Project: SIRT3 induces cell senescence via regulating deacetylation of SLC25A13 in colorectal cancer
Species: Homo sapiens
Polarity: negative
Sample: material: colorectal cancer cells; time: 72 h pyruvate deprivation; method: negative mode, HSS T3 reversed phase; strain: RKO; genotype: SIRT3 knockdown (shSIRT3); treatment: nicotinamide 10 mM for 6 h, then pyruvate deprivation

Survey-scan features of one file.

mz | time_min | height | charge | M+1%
88.9862 | 0.09 | 1.5e7 | - | -
214.8785 | 0.14 | 4.3e6 | - | -
231.9304 | 0.19 | 4.8e6 | - | -
146.9368 | 0.24 | 2.8e6 | - | -
241.8977 | 0.26 | 5.0e6 | - | -
307.8547 | 0.26 | 3.5e6 | - | -
103.9184 | 0.26 | 2.2e6 | - | -
146.9368 | 0.32 | 2.6e6 | - | -
89.0226 | 0.35 | 1.7e7 | - | -
89.0226 | 0.40 | 1.9e7 | - | -
88.9862 | 0.44 | 1.5e7 | - | -
89.0226 | 0.54 | 1.6e7 | - | -
235.9248 | 0.55 | 9.9e6 | 1 | 4
207.9297 | 0.57 | 7.9e6 | 1 | 3
304.9076 | 0.65 | 4.7e6 | 1 | 20
275.9048 | 0.65 | 4.3e6 | 1 | 13
306.9380 | 0.65 | 2.8e6 | - | -
192.9573 | 0.65 | 2.3e6 | - | -
158.9768 | 0.67 | 4.3e7 | 1 | 2
272.9579 | 0.67 | 2.8e7 | 1 | 26
289.9480 | 0.67 | 7.4e6 | 1 | 33
386.9379 | 0.67 | 6.8e6 | 1 | 42
159.9775 | 0.67 | 5.4e6 | 1 | 12
130.9818 | 0.67 | 5.1e6 | 1 | 14
175.9670 | 0.67 | 4.0e6 | 1 | 12
389.8850 | 0.67 | 2.2e6 | 1 | 27
226.9646 | 0.70 | 1.3e7 | - | -
294.9521 | 0.70 | 1.2e7 | 1 | 12
362.9395 | 0.71 | 1.9e7 | 1 | 16
430.9264 | 0.71 | 7.0e6 | 1 | 20
498.9139 | 0.71 | 5.5e6 | 1 | 22
566.9007 | 0.71 | 4.6e6 | - | -
394.8889 | 0.71 | 2.2e6 | - | -
314.9310 | 0.73 | 2.4e6 | - | -
112.9837 | 0.74 | 1.5e8 | 1 | 3
656.8827 | 0.74 | 3.3e7 | 1 | 11
724.8698 | 0.74 | 2.8e7 | 1 | 11
792.8569 | 0.74 | 1.8e7 | 1 | 14
860.8440 | 0.74 | 1.0e7 | - | -
808.8307 | 0.74 | 9.2e6 | 1 | 19
690.8760 | 0.74 | 7.9e6 | 1 | 9
758.8630 | 0.74 | 7.1e6 | 1 | 14
928.8316 | 0.74 | 6.8e6 | - | -
800.8441 | 0.74 | 6.7e6 | 1 | 22
698.8632 | 0.74 | 5.9e6 | 1 | 21
902.8249 | 0.74 | 4.4e6 | 1 | 24
894.8374 | 0.74 | 4.3e6 | - | -
996.8188 | 0.74 | 4.0e6 | - | -
962.8248 | 0.74 | 3.0e6 | - | -
767.3523 | 0.74 | 2.4e6 | 2 | 57
316.9465 | 0.76 | 1.1e8 | 1 | 6
384.9338 | 0.76 | 8.5e7 | 1 | 6
248.9592 | 0.76 | 8.4e7 | 1 | 5
452.9211 | 0.76 | 7.8e7 | 1 | 8
520.9082 | 0.76 | 6.3e7 | 1 | 9
588.8954 | 0.76 | 5.4e7 | 1 | 11
180.9713 | 0.76 | 3.6e7 | 1 | 4
536.8821 | 0.76 | 1.8e7 | 1 | 8
468.8948 | 0.76 | 1.8e7 | 1 | 7
604.8692 | 0.76 | 1.7e7 | 1 | 12
672.8565 | 0.76 | 1.4e7 | 1 | 13
400.9075 | 0.76 | 1.4e7 | 1 | 9
332.9205 | 0.76 | 1.3e7 | 1 | 4
740.8438 | 0.76 | 1.2e7 | 1 | 14
766.8502 | 0.76 | 7.5e6 | 1 | 18
732.8568 | 0.76 | 7.0e6 | 1 | 16
834.8376 | 0.76 | 6.3e6 | 1 | 23
876.8182 | 0.76 | 6.1e6 | 1 | 29
826.8507 | 0.76 | 5.9e6 | - | -
264.9332 | 0.76 | 5.8e6 | - | -
664.8696 | 0.76 | 5.5e6 | - | -
868.8313 | 0.76 | 5.4e6 | 1 | 16
622.8886 | 0.76 | 5.4e6 | - | -
944.8048 | 0.76 | 4.7e6 | - | -
774.8371 | 0.76 | 4.0e6 | - | -
936.8187 | 0.76 | 3.8e6 | 1 | 26
128.9577 | 0.76 | 3.5e6 | - | -
970.8123 | 0.76 | 3.4e6 | - | -
1004.8065 | 0.76 | 3.0e6 | - | -
1038.7990 | 0.76 | 3.0e6 | - | -
706.8502 | 0.76 | 2.9e6 | - | -
630.8758 | 0.76 | 2.9e6 | 1 | 18
842.8244 | 0.76 | 2.9e6 | - | -
910.8116 | 0.76 | 2.9e6 | - | -
1012.7919 | 0.76 | 2.7e6 | - | -
691.3776 | 0.76 | 2.5e6 | - | -
620.8431 | 0.76 | 2.4e6 | - | -
978.7983 | 0.76 | 2.4e6 | - | -
793.3583 | 0.76 | 2.3e6 | 2 | 110
688.8304 | 0.76 | 2.2e6 | - | -
306.9180 | 0.79 | 7.4e6 | - | -
194.9450 | 0.79 | 7.2e6 | - | -
333.0581 | 0.79 | 5.4e6 | - | -
374.9049 | 0.79 | 4.1e6 | - | -
102.9550 | 0.80 | 6.5e7 | 1 | 1
234.8676 | 0.80 | 9.2e6 | - | -
296.8891 | 0.80 | 8.5e6 | - | -
238.9305 | 0.80 | 7.3e6 | - | -
170.9426 | 0.80 | 6.3e6 | - | -
298.8862 | 0.80 | 5.3e6 | - | -
